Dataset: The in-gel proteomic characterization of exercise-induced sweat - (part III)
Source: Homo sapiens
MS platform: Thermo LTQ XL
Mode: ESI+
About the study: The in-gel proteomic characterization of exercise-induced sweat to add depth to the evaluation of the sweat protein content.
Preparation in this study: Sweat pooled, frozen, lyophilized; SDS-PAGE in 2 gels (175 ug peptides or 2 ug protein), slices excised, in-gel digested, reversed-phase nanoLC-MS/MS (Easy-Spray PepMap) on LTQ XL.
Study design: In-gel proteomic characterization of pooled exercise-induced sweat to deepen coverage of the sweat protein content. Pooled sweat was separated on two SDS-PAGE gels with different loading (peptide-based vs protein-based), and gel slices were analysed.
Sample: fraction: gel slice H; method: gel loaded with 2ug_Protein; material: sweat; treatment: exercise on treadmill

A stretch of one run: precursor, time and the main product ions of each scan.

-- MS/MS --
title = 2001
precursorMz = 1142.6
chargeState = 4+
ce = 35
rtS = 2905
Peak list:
- 758.5(42)
- 836.8(43)
- 932.6(62)
- 951.4(53)
- 959.1(60)
- 1045.7(69)
- 1130.0(50)
- 1201.8(94)
- 1212.9(39)
- 1251.2(44)
- 1258.8(39)
- 1259.7(42)
- 1338.2(43)
- 1429.2(39)
- 1437.4(66)
- 1438.0(90)
- 1438.7(100)
- 1695.1(42)

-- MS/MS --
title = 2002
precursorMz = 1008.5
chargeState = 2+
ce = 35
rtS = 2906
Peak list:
- 758.5(28)
- 780.3(16)
- 836.8(90)
- 845.6(25)
- 894.3(13)
- 932.6(59)
- 933.7(17)
- 942.5(18)
- 951.4(100)
- 971.6(42)
- 991.0(16)
- 992.0(16)
- 1045.7(51)
- 1046.7(18)
- 1084.7(26)
- 1201.9(59)
- 1202.9(15)
- 1315.0(18)

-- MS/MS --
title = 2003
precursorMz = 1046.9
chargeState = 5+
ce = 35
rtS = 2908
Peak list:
- 759.8(20)
- 983.6(17)
- 1002.6(33)
- 1014.8(17)
- 1016.8(38)
- 1017.8(20)
- 1026.0(21)
- 1028.7(100)
- 1029.8(70)
- 1030.7(23)
- 1032.6(14)
- 1034.4(15)
- 1165.0(78)
- 1186.8(19)
- 1190.4(14)
- 1203.6(22)
- 1208.1(80)
- 1212.7(39)

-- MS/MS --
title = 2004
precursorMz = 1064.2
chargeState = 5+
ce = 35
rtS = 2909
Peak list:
- 837.1(35)
- 932.4(55)
- 953.3(53)
- 1008.6(33)
- 1031.8(77)
- 1034.7(52)
- 1037.2(36)
- 1044.2(37)
- 1045.1(53)
- 1045.9(100)
- 1196.8(33)
- 1201.0(71)
- 1201.9(61)
- 1282.6(33)
- 1332.1(36)
- 1376.9(33)
- 1429.3(39)
- 1438.7(33)

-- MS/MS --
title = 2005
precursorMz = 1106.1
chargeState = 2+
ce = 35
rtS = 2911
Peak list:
- 928.6(100)
- 932.7(32)
- 953.3(21)
- 959.1(34)
- 1045.8(24)
- 1063.6(47)
- 1091.3(60)
- 1092.2(20)
- 1164.5(29)
- 1201.7(42)
- 1265.7(30)
- 1283.5(65)
- 1420.6(20)
- 1429.2(48)
- 1438.2(29)
- 1440.8(26)
- 1548.9(20)
- 1807.9(26)

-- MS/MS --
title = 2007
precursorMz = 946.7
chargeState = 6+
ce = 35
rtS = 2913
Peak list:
- 648.8(35)
- 696.7(52)
- 783.4(71)
- 833.5(32)
- 853.4(32)
- 854.0(41)
- 862.2(30)
- 877.0(36)
- 928.9(32)
- 929.6(31)
- 972.5(53)
- 1106.3(100)
- 1131.6(57)
- 1166.8(30)
- 1183.9(47)
- 1221.5(32)
- 1234.7(47)
- 1357.0(36)

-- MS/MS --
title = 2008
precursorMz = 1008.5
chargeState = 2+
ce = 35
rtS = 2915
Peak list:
- 601.6(10)
- 658.0(14)
- 758.6(25)
- 780.3(22)
- 836.8(73)
- 845.7(23)
- 932.6(63)
- 942.2(10)
- 942.9(9)
- 951.3(100)
- 971.7(33)
- 991.0(31)
- 1045.7(61)
- 1084.7(26)
- 1171.9(16)
- 1201.9(52)
- 1240.8(11)
- 1314.9(28)

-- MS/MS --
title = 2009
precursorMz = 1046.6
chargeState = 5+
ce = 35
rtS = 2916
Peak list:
- 759.7(20)
- 1002.2(35)
- 1002.9(23)
- 1004.2(25)
- 1011.8(14)
- 1016.9(23)
- 1028.6(100)
- 1029.7(90)
- 1032.6(18)
- 1164.7(34)
- 1186.6(14)
- 1190.5(14)
- 1191.3(20)
- 1203.8(52)
- 1208.3(46)
- 1212.0(28)
- 1213.1(45)
- 1245.6(22)

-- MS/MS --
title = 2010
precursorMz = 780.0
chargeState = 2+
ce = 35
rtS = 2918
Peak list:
- 480.4(16)
- 514.5(32)
- 551.3(27)
- 601.4(34)
- 627.5(21)
- 658.2(40)
- 664.4(34)
- 666.4(29)
- 714.7(17)
- 744.5(16)
- 751.5(37)
- 758.5(38)
- 761.6(70)
- 762.5(100)
- 771.3(23)
- 845.6(21)
- 932.6(71)
- 1045.7(54)

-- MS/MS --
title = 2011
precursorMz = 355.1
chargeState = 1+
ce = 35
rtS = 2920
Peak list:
- 267.0(100)
- 269.0(2)
- 284.9(16)
- 336.2(2)
- 337.1(4)
- 338.5(1)
- 339.2(4)

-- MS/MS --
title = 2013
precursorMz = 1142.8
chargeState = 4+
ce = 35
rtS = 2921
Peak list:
- 836.9(28)
- 839.2(23)
- 932.5(31)
- 951.5(38)
- 953.7(19)
- 959.3(43)
- 1045.7(39)
- 1111.0(33)
- 1175.6(21)
- 1201.3(35)
- 1202.0(46)
- 1213.1(38)
- 1258.7(28)
- 1288.9(23)
- 1428.8(23)
- 1429.7(20)
- 1437.3(34)
- 1438.1(100)

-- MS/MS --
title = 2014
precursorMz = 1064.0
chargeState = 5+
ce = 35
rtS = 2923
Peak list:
- 932.6(57)
- 953.0(52)
- 959.3(64)
- 999.4(33)
- 1027.3(54)
- 1031.8(39)
- 1045.5(37)
- 1046.4(38)
- 1129.9(37)
- 1157.8(75)
- 1179.7(65)
- 1196.8(33)
- 1201.2(100)
- 1202.0(70)
- 1234.5(33)
- 1332.6(50)
- 1429.9(45)
- 1438.4(48)
